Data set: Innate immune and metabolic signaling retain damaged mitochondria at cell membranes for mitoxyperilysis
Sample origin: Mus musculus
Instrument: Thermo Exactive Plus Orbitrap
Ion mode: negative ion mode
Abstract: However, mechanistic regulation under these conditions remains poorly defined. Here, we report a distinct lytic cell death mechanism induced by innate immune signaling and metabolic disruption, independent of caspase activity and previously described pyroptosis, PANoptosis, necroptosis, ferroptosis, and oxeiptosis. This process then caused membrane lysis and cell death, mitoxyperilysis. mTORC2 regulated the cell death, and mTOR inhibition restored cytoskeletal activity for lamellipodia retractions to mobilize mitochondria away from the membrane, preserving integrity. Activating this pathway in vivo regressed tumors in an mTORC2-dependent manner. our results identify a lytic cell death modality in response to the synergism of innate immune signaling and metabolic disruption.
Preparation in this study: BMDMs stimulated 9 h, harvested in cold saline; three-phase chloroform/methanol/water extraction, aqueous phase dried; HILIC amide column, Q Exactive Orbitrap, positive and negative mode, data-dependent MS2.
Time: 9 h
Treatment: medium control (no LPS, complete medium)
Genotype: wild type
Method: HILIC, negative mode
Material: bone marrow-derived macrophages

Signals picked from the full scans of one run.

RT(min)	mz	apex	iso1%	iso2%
9.98	422.1428	7.2e4	-	-
9.98	728.5634	6.0e4	54	-
9.98	340.0806	5.9e4	-	-
9.98	552.2724	5.8e4	-	-
10.02	528.2727	1.6e5	23	-
10.02	390.1704	1.3e5	-	-
10.02	169.0871	1.0e5	-	-
10.02	688.4954	9.9e4	-	-
10.02	215.9992	7.5e4	-	-
10.02	554.2899	4.8e4	-	-
10.06	357.0717	7.3e5	12	32
10.06	506.2885	1.6e5	34	-
10.06	384.0907	6.8e4	-	-
10.10	424.1550	5.4e5	21	-
10.10	739.5550	5.1e5	41	-
10.10	460.1315	1.6e5	-	-
10.10	847.6516	1.3e5	-	-
10.10	819.6184	8.5e4	59	-
10.10	314.1033	8.2e4	-	-
10.10	350.0801	8.1e4	-	-
10.10	763.6015	7.6e4	-	-
10.10	122.0612	6.5e4	-	-
10.10	462.1283	6.2e4	-	-
10.14	166.0181	3.4e5	-	-
10.14	138.0561	2.2e5	-	-
10.14	343.0890	1.9e5	19	35
10.14	97.0295	1.8e5	-	-
10.14	206.0404	1.5e5	-	-
10.14	93.0345	6.8e4	-	-
10.14	849.6471	4.8e4	-	-
10.18	87.0450	1.7e5	-	-
10.18	480.2730	1.0e5	-	-
10.18	763.5568	5.8e4	-	-
10.22	765.5727	3.8e5	47	29
10.22	173.0820	2.5e5	8	-
10.22	795.4991	1.6e5	45	64
10.22	751.5569	1.5e5	34	30
10.22	463.2197	1.1e5	-	-
10.22	789.6160	9.1e4	37	-
10.22	217.9018	8.3e4	-	-
10.22	175.0977	6.5e4	-	-
10.22	289.1226	4.4e4	-	-
10.26	687.5443	1.1e6	39	8
10.26	735.5239	4.2e5	38	-
10.26	424.1042	2.0e5	-	-
10.26	374.1757	1.1e5	-	-
10.26	764.5608	8.0e4	-	-
10.26	410.1522	7.4e4	-	-
10.26	478.2937	7.3e4	-	-
10.26	348.1567	6.4e4	-	-
10.30	73.0291	1.3e6	2	-
10.30	236.0929	1.2e6	10	-
10.30	238.0310	1.6e5	-	-
10.30	747.5677	1.5e5	40	-
10.30	202.0544	1.2e5	-	-
10.30	151.0613	1.1e5	-	-
10.30	759.5701	8.6e4	51	-
10.30	460.0807	7.9e4	-	-
10.34	723.5240	5.2e5	40	27
10.34	206.0823	1.5e5	-	-
10.34	215.9049	1.4e5	-	-
10.34	484.2834	8.8e4	-	-
10.38	709.5085	1.3e6	39	31
10.38	448.3070	7.6e5	27	-
10.38	176.0388	7.0e5	-	-
10.38	251.0925	2.9e5	-	-
10.38	733.5528	2.3e5	40	-
10.38	261.0913	2.2e5	-	-
10.38	172.0981	1.4e5	-	-
10.38	213.0172	8.3e4	-	-
10.38	372.2141	7.0e4	-	-
10.38	356.0939	5.4e4	-	-
10.43	204.0434	5.6e5	9	-
10.43	166.0511	4.0e5	-	-
10.43	141.0170	1.2e5	-	-
10.43	470.2810	1.2e5	-	-
10.43	434.3043	1.1e5	-	-
10.43	265.0747	6.6e4	-	-
10.43	314.1722	6.2e4	-	-
10.43	472.2780	5.9e4	-	-
10.47	255.2329	5.6e5	16	-
10.47	283.2642	4.7e5	-	-
10.47	406.1985	3.7e5	19	-
10.47	442.1751	1.9e5	18	32
10.47	440.1827	1.0e5	-	-
10.47	216.1241	5.4e4	-	-
10.47	241.2173	4.9e4	-	-
10.47	468.3014	4.7e4	-	-
10.47	111.0088	4.7e4	-	-
10.47	221.8524	4.2e4	-	-
10.51	449.1739	1.2e6	22	31
10.51	353.0492	9.6e5	21	-
10.51	197.8081	5.5e5	-	-
10.51	473.2181	4.1e5	-	-
10.51	195.8110	3.9e5	-	-
10.51	492.3458	2.6e5	28	-
10.51	199.8051	2.3e5	-	-
10.51	333.1111	2.0e5	-	-
10.51	465.1687	1.7e5	-	-
10.51	257.8190	1.6e5	-	-
